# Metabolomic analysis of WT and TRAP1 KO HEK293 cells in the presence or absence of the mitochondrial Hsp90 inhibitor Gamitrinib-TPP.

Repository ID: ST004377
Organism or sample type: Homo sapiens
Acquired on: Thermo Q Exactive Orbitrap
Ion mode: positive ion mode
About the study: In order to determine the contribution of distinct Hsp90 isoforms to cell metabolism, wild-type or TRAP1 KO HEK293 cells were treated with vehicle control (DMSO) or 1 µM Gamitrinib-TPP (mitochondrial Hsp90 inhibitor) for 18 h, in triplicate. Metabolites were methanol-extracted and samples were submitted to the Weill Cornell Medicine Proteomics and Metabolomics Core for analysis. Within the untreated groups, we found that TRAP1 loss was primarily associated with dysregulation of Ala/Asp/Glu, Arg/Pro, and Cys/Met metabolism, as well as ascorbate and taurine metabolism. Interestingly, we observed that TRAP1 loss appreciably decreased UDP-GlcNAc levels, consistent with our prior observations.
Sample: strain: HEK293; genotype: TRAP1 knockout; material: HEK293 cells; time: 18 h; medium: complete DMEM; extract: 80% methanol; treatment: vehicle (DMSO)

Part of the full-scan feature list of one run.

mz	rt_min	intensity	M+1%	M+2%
154.123	2.27	2.1e4	-	-
238.120	2.27	1.9e4	-	-
155.107	2.27	1.8e4	-	-
238.144	2.27	1.6e4	-	-
200.164	2.27	1.4e4	-	-
193.143	2.30	6.6e4	-	-
284.207	2.30	3.7e4	-	-
210.170	2.30	2.7e4	-	-
696.437	2.30	1.5e4	-	-
399.247	2.30	1.5e4	-	-
240.180	2.32	6.2e4	-	-
223.154	2.32	6.2e4	-	-
628.382	2.32	5.2e4	26	-
584.356	2.32	4.9e4	-	-
273.091	2.32	4.0e4	-	-
267.159	2.32	1.6e4	-	-
738.949	2.32	1.5e4	-	-
672.409	2.34	5.1e4	57	-
716.435	2.34	3.4e4	57	-
694.421	2.34	3.4e4	57	-
652.411	2.34	2.8e4	-	-
260.168	2.34	2.7e4	-	-
564.359	2.36	5.7e4	33	-
650.395	2.36	4.7e4	75	-
608.385	2.36	4.2e4	34	-
648.380	2.36	2.8e4	-	-
179.128	2.38	7.9e4	-	-
606.369	2.38	5.8e4	59	-
562.343	2.38	4.1e4	62	-
628.884	2.38	3.4e4	39	-
604.353	2.38	3.0e4	-	-
584.858	2.38	3.0e4	-	-
258.279	2.38	2.4e4	-	-
692.406	2.38	2.3e4	-	-
738.447	2.38	2.2e4	-	-
480.345	2.38	1.8e4	-	-
216.196	2.38	1.8e4	-	-
520.333	2.41	7.8e4	26	-
246.152	2.41	5.8e4	-	-
179.064	2.41	4.6e4	-	-
196.154	2.41	4.2e4	-	-
540.330	2.41	3.7e4	53	-
560.328	2.41	2.8e4	-	-
476.306	2.43	1.1e5	22	-
196.133	2.43	6.5e4	-	-
523.359	2.43	1.8e4	-	-
544.339	2.43	1.5e4	-	-
170.129	2.45	4.2e4	-	-
134.096	2.45	3.9e4	-	-
434.339	2.45	3.4e4	29	-
215.125	2.45	1.5e4	-	-
432.280	2.47	1.3e5	24	-
516.301	2.47	2.5e4	-	-
472.276	2.47	2.2e4	-	-
313.162	2.47	1.8e4	-	-
290.142	2.47	1.8e4	-	-
230.248	2.49	1.8e5	15	-
412.254	2.49	6.3e4	-	-
308.206	2.49	3.0e4	-	-
96.922	2.49	3.0e4	-	-
518.317	2.49	2.3e4	-	-
524.372	2.49	2.0e4	-	-
232.137	2.49	2.0e4	-	-
496.304	2.49	1.9e4	-	-
388.254	2.52	1.6e5	19	-
496.340	2.52	6.1e4	29	-
522.356	2.52	4.9e4	-	-
160.097	2.54	2.1e4	-	-
198.128	2.54	2.0e4	-	-
494.324	2.56	2.8e4	-	-
370.295	2.56	1.7e4	-	-
344.228	2.58	1.9e5	19	-
368.228	2.58	1.4e5	16	-
338.217	2.58	5.0e4	-	-
327.201	2.58	2.2e4	-	-
300.202	2.63	1.6e5	12	-
265.129	2.63	1.8e4	-	-
283.175	2.65	5.3e4	-	-
307.175	2.65	2.2e4	-	-
376.897	2.65	1.4e4	-	-
324.201	2.67	1.7e5	14	-
272.131	2.67	6.4e4	-	-
343.295	2.67	5.7e4	26	-
186.112	2.67	4.4e4	-	-
329.157	2.67	3.0e4	-	-
196.097	2.67	1.5e4	-	-
239.149	2.74	1.7e5	14	-
256.175	2.74	1.4e5	12	-
354.212	2.74	4.2e4	-	-
114.086	2.76	3.9e4	-	-
152.071	2.76	3.5e4	-	-
261.131	2.76	2.6e4	-	-
164.143	2.76	1.4e4	-	-
127.073	2.78	2.4e5	-	-
100.076	2.78	1.9e5	5	-
331.205	2.78	3.8e4	-	-
98.071	2.78	2.0e4	-	-
128.045	2.78	2.0e4	-	-
157.083	2.78	1.8e4	-	-
142.061	2.78	1.7e4	-	-
